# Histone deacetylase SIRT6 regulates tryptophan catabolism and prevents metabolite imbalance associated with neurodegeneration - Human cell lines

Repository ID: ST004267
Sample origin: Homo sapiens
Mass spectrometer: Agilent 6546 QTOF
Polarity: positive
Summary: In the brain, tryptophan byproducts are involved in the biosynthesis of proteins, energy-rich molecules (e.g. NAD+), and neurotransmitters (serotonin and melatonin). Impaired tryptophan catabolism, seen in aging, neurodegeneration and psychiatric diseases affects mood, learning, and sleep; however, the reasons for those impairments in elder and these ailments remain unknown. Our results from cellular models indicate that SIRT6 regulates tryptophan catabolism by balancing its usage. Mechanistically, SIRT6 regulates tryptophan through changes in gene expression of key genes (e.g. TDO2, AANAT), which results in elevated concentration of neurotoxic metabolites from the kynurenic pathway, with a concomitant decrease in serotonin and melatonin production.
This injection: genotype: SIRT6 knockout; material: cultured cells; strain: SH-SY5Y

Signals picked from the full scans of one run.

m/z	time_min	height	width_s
416.602	6.11	2.2e4	11
359.142	6.13	1.4e5	5
262.594	6.13	3.2e4	6
310.113	6.13	2.4e4	154
375.116	6.13	1.9e4	5
373.208	6.13	1.9e4	8
401.250	6.15	1.5e5	6
274.158	6.17	1.3e5	6
559.188	6.17	5.4e4	9
570.179	6.17	3.2e4	8
143.039	6.17	2.8e4	154
415.218	6.17	2.8e4	9
280.129	6.17	2.5e4	8
547.308	6.17	2.4e4	6
102.091	6.17	2.2e4	9
455.159	6.20	6.7e4	6
90.507	6.20	5.0e4	154
194.117	6.20	4.0e4	64
345.144	6.20	3.4e4	6
110.020	6.20	2.4e4	140
673.314	6.20	2.2e4	6
285.082	6.22	1.3e5	8
323.038	6.22	8.2e4	8
424.143	6.22	3.5e4	6
406.156	6.22	2.3e4	6
190.053	6.22	2.2e4	9
340.465	6.22	2.0e4	18
488.263	6.24	5.2e4	5
519.240	6.24	4.5e4	8
273.168	6.24	2.7e4	5
201.110	6.24	2.2e4	11
73.532	6.26	8.5e4	159
623.709	6.26	3.9e4	8
634.700	6.26	2.1e4	6
405.200	6.26	1.9e4	11
263.142	6.28	7.5e4	6
316.126	6.28	2.4e4	6
181.084	6.30	2.4e4	6
332.182	6.30	2.1e4	9
91.505	6.30	1.9e4	154
158.962	6.32	3.8e4	153
363.625	6.32	3.0e4	8
375.223	6.32	2.3e4	6
361.157	6.32	2.2e4	5
81.521	6.34	1.6e5	154
199.057	6.34	1.3e5	6
159.065	6.34	9.6e4	6
301.170	6.34	6.7e4	16
60.044	6.34	5.6e4	147
61.007	6.34	4.7e4	142
376.171	6.34	4.3e4	8
334.139	6.34	4.3e4	5
250.645	6.34	2.5e4	9
527.245	6.34	2.5e4	14
434.572	6.34	2.5e4	16
389.239	6.36	9.6e4	6
295.165	6.36	7.4e4	6
113.060	6.36	3.5e4	8
245.090	6.36	2.8e4	6
140.068	6.38	1.3e5	58
158.003	6.38	1.0e5	153
405.570	6.40	4.1e4	16
759.314	6.40	4.1e4	6
178.134	6.40	4.0e4	6
380.161	6.40	3.7e4	5
419.189	6.42	4.2e4	6
215.089	6.42	3.2e4	5
444.281	6.42	2.4e4	5
267.134	6.45	8.9e4	6
244.154	6.45	5.2e4	6
264.094	6.45	4.2e4	5
401.203	6.45	4.0e4	5
318.165	6.45	3.1e4	5
603.340	6.45	2.2e4	23
261.090	6.45	2.0e4	6
237.123	6.47	1.0e5	5
465.180	6.47	9.9e4	5
130.065	6.47	9.7e4	10
765.003	6.47	6.1e4	9
471.154	6.47	5.3e4	6
221.092	6.47	5.0e4	8
969.093	6.47	4.6e4	8
441.213	6.47	3.5e4	5
601.296	6.47	3.0e4	5
514.202	6.47	3.0e4	10
364.186	6.47	2.9e4	6
527.180	6.47	2.7e4	5
132.080	6.49	1.1e5	8
146.060	6.49	7.9e4	9
810.134	6.49	7.6e4	23
667.195	6.49	6.5e4	9
205.311	6.49	6.1e4	9
160.096	6.49	5.9e4	9
364.223	6.49	4.6e4	8
632.249	6.49	4.0e4	6
868.137	6.49	3.8e4	23
144.081	6.49	3.7e4	9
841.325	6.49	3.5e4	6
204.089	6.49	3.4e4	9
346.154	6.49	3.0e4	6
